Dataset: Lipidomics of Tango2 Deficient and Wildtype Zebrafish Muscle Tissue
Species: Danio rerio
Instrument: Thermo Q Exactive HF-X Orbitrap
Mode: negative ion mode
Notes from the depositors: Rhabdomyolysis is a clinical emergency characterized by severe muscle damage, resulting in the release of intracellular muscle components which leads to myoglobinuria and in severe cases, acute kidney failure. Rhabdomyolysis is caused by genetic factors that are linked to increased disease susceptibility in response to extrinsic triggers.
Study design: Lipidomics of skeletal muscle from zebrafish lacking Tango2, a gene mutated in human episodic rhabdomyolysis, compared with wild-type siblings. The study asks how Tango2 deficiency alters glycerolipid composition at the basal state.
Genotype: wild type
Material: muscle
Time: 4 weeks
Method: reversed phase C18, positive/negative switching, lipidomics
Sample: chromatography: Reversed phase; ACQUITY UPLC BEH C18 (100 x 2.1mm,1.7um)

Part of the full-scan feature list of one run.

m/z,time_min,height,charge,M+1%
1552.0542,8.51,5.1e5,-,-
299.9189,8.51,2.1e5,-,-
1652.0976,8.53,1.7e6,1,111
1602.0776,8.53,1.6e6,1,112
742.4852,8.53,1.3e6,-,-
568.4596,8.53,8.9e5,-,-
745.4833,8.55,1.2e6,1,63
557.1091,8.55,7.2e5,-,-
586.4526,8.55,6.9e5,-,-
1588.0426,8.57,3.0e6,1,107
708.4640,8.57,1.2e6,1,40
866.5607,8.57,7.9e5,-,-
579.5359,8.57,3.1e5,-,-
1692.0059,8.60,1.8e6,1,140
892.4706,8.60,1.0e6,-,-
919.4882,8.60,9.5e5,-,-
979.4387,8.60,9.4e5,1,98
577.5216,8.60,9.3e5,1,49
725.6434,8.60,7.9e5,-,-
1620.0097,8.60,5.7e5,-,-
223.0283,8.60,4.6e5,-,-
984.4411,8.60,4.1e5,-,-
1021.4440,8.62,2.2e6,1,66
1676.0385,8.62,9.6e5,1,115
1600.0431,8.62,6.4e5,1,74
726.6467,8.62,6.2e5,-,-
701.5858,8.62,5.9e5,-,-
794.5375,8.62,4.3e5,-,-
886.5230,8.64,2.3e6,1,79
745.6122,8.64,1.6e6,-,-
934.4368,8.64,1.5e6,1,72
1646.0255,8.64,1.5e6,1,108
327.2335,8.64,1.4e6,-,-
1612.0429,8.64,1.0e6,1,96
982.4433,8.64,9.8e5,-,-
878.5575,8.64,8.8e5,1,61
594.4748,8.64,7.4e5,-,-
524.2788,8.64,7.2e5,-,-
474.2867,8.64,4.5e5,-,-
918.4773,8.64,3.9e5,-,-
218.8913,8.66,1.8e6,-,-
537.4900,8.66,1.7e6,1,41
1688.0760,8.66,1.2e6,1,130
863.5145,8.66,9.2e5,-,-
849.6232,8.66,9.0e5,-,-
1714.0889,8.66,7.3e5,-,-
1682.0446,8.66,6.2e5,-,-
818.5366,8.66,4.2e5,-,-
814.5163,8.68,2.1e6,1,54
892.5333,8.68,1.6e6,1,53
806.5374,8.68,1.3e6,1,51
862.5940,8.68,1.0e6,-,-
1665.0794,8.68,1.0e6,-,-
1678.1102,8.68,7.6e5,1,134
684.4624,8.68,6.1e5,-,-
938.5271,8.68,5.9e5,-,-
1005.6534,8.68,5.2e5,-,-
1590.0549,8.71,3.0e6,1,125
721.4837,8.71,2.1e6,1,65
841.5362,8.71,1.5e6,1,43
1593.0673,8.71,9.4e5,1,90
279.2332,8.71,6.6e5,-,-
277.2175,8.71,5.8e5,-,-
370.9935,8.71,4.7e5,-,-
715.6137,8.71,4.6e5,-,-
831.5058,8.73,3.0e6,1,50
1540.0423,8.73,2.7e6,1,105
1662.0607,8.73,4.6e5,-,-
309.1744,8.73,4.1e5,-,-
767.4894,8.75,2.9e6,-,-
786.5066,8.75,2.3e6,1,60
858.5667,8.75,8.7e5,1,62
1514.0266,8.75,4.8e5,-,-
916.5749,8.77,2.6e6,1,72
727.5142,8.77,1.7e6,1,24
828.4825,8.77,1.1e6,-,-
751.5135,8.77,9.6e5,-,-
856.5526,8.77,8.1e5,-,-
778.5057,8.77,6.3e5,-,-
804.5230,8.77,5.6e5,-,-
793.5071,8.79,2.1e6,1,62
860.5460,8.79,1.9e6,1,58
837.5518,8.82,2.7e6,-,-
840.5568,8.82,1.4e6,-,-
521.4948,8.82,7.3e5,-,-
906.5313,8.82,6.1e5,-,-
325.1843,8.82,3.9e5,-,-
480.4433,8.84,4.6e5,-,-
1680.1267,8.86,1.2e6,1,102
782.5382,8.86,7.3e5,-,-
1602.0735,8.86,4.4e5,-,-
216.9829,8.86,3.7e5,-,-
768.4991,8.88,2.6e6,-,-
1704.1292,8.88,2.4e6,1,103
864.5331,8.88,2.3e6,1,48
1640.0736,8.88,1.7e6,1,116
891.5552,8.88,1.3e6,-,-
942.5532,8.88,1.2e6,-,-
1465.9748,8.88,6.3e5,-,-
662.4780,8.88,5.3e5,-,-
451.0185,8.88,4.3e5,-,-
628.0440,8.88,4.3e5,-,-
1645.0955,8.88,3.8e5,-,-
1552.0613,8.90,1.4e6,1,99
1564.0445,8.90,1.3e6,1,91
832.5538,8.90,1.0e6,1,51
695.4680,8.90,7.9e5,1,50
229.0093,8.90,6.6e5,-,-
635.5649,8.90,4.9e5,-,-
863.6150,8.90,4.2e5,-,-
1654.1125,8.93,2.9e6,1,87
819.0810,8.93,5.5e5,-,-
275.2021,8.93,4.6e5,-,-
1365.9816,8.93,4.3e5,-,-
577.5218,8.93,4.2e5,-,-
474.2879,8.93,2.8e5,-,-
1578.0773,8.95,2.9e6,1,108
748.5198,8.95,2.0e6,1,46
1666.0946,8.95,1.7e6,1,82
688.4939,8.95,1.1e6,1,60
1490.0288,8.95,1.0e6,1,96
236.9958,8.95,5.2e5,-,-
1515.0324,8.95,4.8e5,-,-
277.2174,8.95,4.7e5,-,-
216.9892,8.95,3.5e5,-,-
854.5584,8.97,2.9e6,1,45
1566.0644,8.97,2.3e6,1,94
794.5394,8.97,1.3e6,-,-
1517.0489,8.97,1.2e6,-,-
686.5235,8.97,1.1e6,1,56
841.5363,8.97,1.0e6,-,-
904.5185,8.97,8.8e5,1,69
551.5054,8.97,6.3e5,-,-
790.5039,8.97,6.3e5,-,-
781.5266,8.97,4.8e5,-,-
1672.1016,8.97,3.9e5,-,-
715.6135,8.97,3.7e5,-,-
890.5753,8.99,2.8e6,1,52
844.5535,8.99,1.4e6,1,41
863.5091,8.99,8.3e5,-,-
828.5227,8.99,8.1e5,1,77
760.5284,8.99,8.0e5,1,57
391.0001,8.99,5.5e5,-,-
1011.4810,8.99,4.9e5,-,-
804.5573,9.01,2.4e6,1,57
557.1095,9.01,2.0e6,1,40
820.5550,9.01,1.6e6,1,57
892.5321,9.01,1.0e6,1,46
1143.2249,9.01,7.3e5,1,83
683.0473,9.01,4.9e5,-,-
481.0092,9.01,4.4e5,-,-
698.4787,9.03,2.1e6,1,49
713.1316,9.03,1.7e6,1,46
772.4927,9.03,9.7e5,-,-
718.4836,9.03,7.4e5,-,-
401.0871,9.03,7.4e5,-,-
699.6191,9.03,5.9e5,-,-
834.5684,9.06,1.4e6,-,-
641.0926,9.06,3.6e5,-,-
521.0216,9.08,3.5e5,-,-
719.5892,9.10,1.4e6,-,-
411.0059,9.10,5.0e5,-,-
854.4985,9.12,2.4e6,1,57
804.5208,9.12,2.1e6,1,60
746.6121,9.12,1.3e6,-,-
973.4427,9.12,1.1e6,-,-
931.4383,9.12,6.0e5,-,-
886.4352,9.12,5.8e5,-,-
731.6238,9.12,5.4e5,-,-
605.5527,9.12,3.3e5,-,-
1574.0257,9.14,1.7e6,1,109
830.5371,9.14,1.3e6,1,56
974.4487,9.14,1.1e6,-,-
1554.0676,9.14,1.1e6,1,116
1175.7818,9.14,5.3e5,-,-
721.5877,9.14,4.5e5,-,-
465.4321,9.14,3.0e5,-,-
942.5897,9.17,2.8e6,1,61
1524.0128,9.17,1.4e6,1,96
804.4830,9.17,1.1e6,1,54
1528.0434,9.17,8.7e5,1,84
1665.9627,9.17,7.0e5,-,-
1661.1002,9.17,4.9e5,-,-
780.4841,9.17,4.4e5,-,-
370.9930,9.17,4.1e5,-,-
266.9866,9.17,3.7e5,-,-
1492.0406,9.19,1.6e6,-,-
757.5074,9.19,1.1e6,-,-
1490.0265,9.19,8.5e5,-,-
223.0283,9.19,3.3e5,-,-
868.5741,9.21,1.5e6,-,-
840.5765,9.21,1.2e6,-,-
845.5209,9.21,1.0e6,1,59
1669.1176,9.21,9.8e5,-,-
780.5548,9.21,8.9e5,-,-
459.1521,9.21,8.6e5,-,-
821.0793,9.21,7.3e5,-,-
1494.0515,9.21,7.0e5,-,-
1611.0787,9.21,5.3e5,-,-
275.2017,9.21,4.5e5,-,-
879.5877,9.21,4.5e5,-,-
846.0832,9.21,4.3e5,-,-
808.5519,9.23,2.6e6,1,57
1642.0958,9.23,2.3e6,1,102
1504.0414,9.23,9.8e5,1,84
817.5238,9.23,8.4e5,-,-
1682.1400,9.23,7.6e5,-,-
1571.0767,9.23,5.5e5,-,-
488.1866,9.23,3.6e5,-,-
733.5532,9.25,2.5e6,1,49
1698.1230,9.25,1.3e6,-,-
867.5522,9.25,1.1e6,-,-
748.5301,9.25,1.0e6,-,-
1663.0844,9.25,9.4e5,1,114
1648.0985,9.25,8.1e5,-,-
1690.1031,9.25,7.9e5,-,-
843.0631,9.25,7.7e5,-,-
697.5308,9.27,2.9e6,1,54
1592.0765,9.27,2.4e6,1,103
892.5338,9.27,2.1e6,1,42
841.5364,9.27,2.0e6,1,75
1616.0751,9.27,1.7e6,1,101
301.2174,9.27,1.5e6,-,-
721.5512,9.27,6.5e5,-,-
910.5550,9.27,6.3e5,-,-
559.0370,9.27,5.1e5,-,-
1646.1141,9.27,4.8e5,-,-
840.5342,9.30,2.1e6,-,-
1621.0957,9.30,1.3e6,1,77
869.1537,9.30,1.2e6,1,60
716.5207,9.30,1.2e6,-,-
807.5022,9.30,8.4e5,-,-
480.3104,9.30,6.5e5,-,-
347.0115,9.30,6.2e5,-,-
866.5725,9.30,6.2e5,-,-
720.5920,9.30,5.7e5,-,-
401.0872,9.32,2.7e6,-,-
1299.2440,9.32,2.2e6,1,77
870.5682,9.32,2.0e6,-,-
730.6209,9.32,1.7e6,-,-
927.5986,9.32,1.4e6,-,-
700.5384,9.32,9.0e5,-,-
641.0925,9.32,8.2e5,-,-
713.1317,9.34,2.7e6,1,55
796.5537,9.34,1.1e6,-,-
1597.0963,9.34,1.0e6,-,-
676.4941,9.34,6.6e5,-,-
1569.0780,9.36,2.9e6,-,-
769.5044,9.36,2.8e6,1,57
792.5171,9.36,1.8e6,-,-
719.4898,9.36,1.7e6,1,57
709.6483,9.36,1.5e6,-,-
279.2330,9.36,1.0e6,-,-
780.5216,9.36,9.9e5,-,-
749.4979,9.38,1.4e6,-,-
1650.1133,9.38,1.4e6,1,98
860.5841,9.38,1.2e6,-,-
1574.0862,9.38,1.1e6,-,-
1599.0962,9.38,9.1e5,1,90
686.4779,9.38,7.9e5,-,-
817.5334,9.41,2.7e6,-,-
277.2178,9.41,2.4e6,-,-
218.8831,9.41,2.1e6,-,-
868.5352,9.41,2.0e6,-,-
795.5210,9.41,1.6e6,-,-
849.5660,9.41,1.4e6,-,-
487.1834,9.41,1.3e6,-,-
800.9547,9.41,1.1e6,-,-
742.4753,9.41,9.1e5,-,-
703.5127,9.41,8.1e5,-,-
306.9993,9.41,6.5e5,-,-
381.1335,9.41,6.4e5,-,-
816.5275,9.43,2.5e6,-,-
818.5337,9.43,2.3e6,1,44
894.5475,9.43,2.0e6,1,86
695.4673,9.43,1.4e6,-,-
826.9949,9.43,1.1e6,-,-
844.5525,9.43,1.0e6,-,-
826.1177,9.43,9.4e5,-,-
1523.1031,9.43,8.0e5,-,-
1676.1345,9.43,7.2e5,-,-
831.5390,9.45,3.0e6,-,-
842.5745,9.45,1.2e6,-,-
1532.0731,9.45,6.3e5,-,-
1492.0429,9.47,2.5e6,1,92
767.4877,9.47,2.3e6,-,-
902.5931,9.47,2.2e6,1,58
952.6107,9.47,2.1e6,1,45
702.5102,9.47,2.1e6,-,-
840.5450,9.47,2.0e6,-,-
1495.0575,9.47,1.1e6,1,87
506.3256,9.47,7.1e5,-,-
706.4839,9.49,1.2e6,-,-
383.3535,9.49,1.0e6,-,-
1506.0579,9.49,1.0e6,-,-
804.4829,9.49,8.1e5,-,-
830.4975,9.51,1.6e6,-,-
301.2174,9.51,1.3e6,-,-
1531.0622,9.51,1.3e6,-,-
785.5557,9.51,7.6e5,-,-
203.0324,9.51,5.9e5,-,-
549.5265,9.54,2.3e6,1,50
473.2834,9.54,2.0e6,-,-
1598.1001,9.54,1.0e6,-,-
1662.1198,9.54,9.1e5,-,-
1480.0412,9.54,6.6e5,-,-
806.5740,9.56,1.8e6,1,40
1700.1422,9.56,8.3e5,-,-
719.4665,9.56,7.9e5,-,-
1750.1669,9.58,3.0e6,1,95
713.1319,9.58,2.9e6,1,45
918.5507,9.58,2.3e6,1,52
1670.1319,9.58,1.7e6,1,92
835.5725,9.58,1.6e6,-,-
869.1551,9.58,1.6e6,-,-
1648.1139,9.58,1.4e6,-,-
1576.0793,9.58,1.3e6,-,-
920.6048,9.58,1.2e6,-,-
1613.1007,9.58,1.2e6,-,-
906.5902,9.58,1.1e6,-,-
907.5928,9.58,1.0e6,-,-
1690.1064,9.58,6.8e5,-,-
1636.1330,9.60,1.1e6,-,-
763.5616,9.62,2.9e6,1,59
628.4995,9.62,1.5e6,-,-
1579.0933,9.62,8.0e5,-,-
749.5101,9.64,1.5e6,-,-
1673.1301,9.64,1.5e6,-,-
851.0158,9.64,1.4e6,-,-
579.5373,9.66,2.8e6,1,42
1647.1305,9.66,2.3e6,-,-
812.4219,9.66,2.3e6,-,-
486.2807,9.66,2.2e6,-,-
893.5699,9.66,1.9e6,-,-
748.5307,9.66,1.6e6,-,-
776.5220,9.66,1.6e6,-,-
898.5564,9.66,1.1e6,-,-
737.5840,9.66,9.0e5,-,-
784.5186,9.66,8.5e5,-,-
821.5344,9.68,2.9e6,-,-
293.1795,9.68,2.8e6,-,-
531.2394,9.68,2.7e6,-,-
700.4947,9.68,2.6e6,1,71
774.5411,9.68,2.6e6,-,-
847.5378,9.68,2.6e6,1,58
281.2488,9.68,2.4e6,-,-
735.5842,9.68,2.4e6,-,-
309.1744,9.68,2.4e6,-,-
834.5300,9.68,2.3e6,-,-
832.5143,9.68,2.3e6,-,-
561.2289,9.68,2.2e6,-,-
525.2403,9.68,1.9e6,-,-
528.2401,9.68,1.9e6,-,-
485.2744,9.68,1.9e6,-,-
869.5591,9.68,1.8e6,-,-
560.2299,9.68,1.8e6,-,-
529.2394,9.68,1.8e6,-,-
711.4997,9.68,1.8e6,-,-
1482.0663,9.68,1.6e6,1,136
530.2405,9.68,1.6e6,-,-
478.2946,9.68,1.4e6,-,-
325.1843,9.68,1.2e6,-,-
730.5362,9.68,8.1e5,-,-
782.4994,9.70,1.7e6,-,-
844.5490,9.70,1.7e6,-,-
353.2006,9.70,1.7e6,-,-
311.1689,9.70,1.4e6,-,-
782.5373,9.70,1.3e6,-,-
803.5488,9.70,1.1e6,-,-
231.9319,9.73,3.0e6,-,-
842.5757,9.73,2.5e6,1,46
746.6091,9.73,1.9e6,-,-
288.2929,9.73,7.2e5,-,-
752.5174,9.75,2.1e6,-,-
1502.0285,9.79,1.8e6,1,59
1505.0732,9.79,1.6e6,1,111
485.0696,9.79,9.8e5,-,-
703.5132,9.79,8.8e5,-,-
563.5422,9.79,8.5e5,-,-
818.5351,9.79,8.4e5,-,-
1530.0825,9.81,2.6e6,1,57
860.5841,9.81,2.2e6,1,61
949.4434,9.81,1.9e6,-,-
869.1536,9.81,1.9e6,-,-
1556.0879,9.81,1.9e6,1,57
759.5200,9.83,2.4e6,-,-
758.5155,9.83,1.9e6,-,-
946.6194,9.83,1.9e6,1,52
862.4361,9.83,1.5e6,-,-
554.4800,9.83,1.5e6,-,-
508.4740,9.83,1.4e6,-,-
452.2787,9.83,1.3e6,-,-
730.6223,9.83,1.0e6,-,-
975.4615,9.83,9.7e5,-,-
1639.1143,9.83,8.9e5,-,-
888.4516,9.83,8.0e5,-,-
1515.0321,9.83,5.4e5,-,-
856.5133,9.85,2.3e6,1,53
616.4993,9.85,1.7e6,-,-
820.5165,9.85,1.6e6,-,-
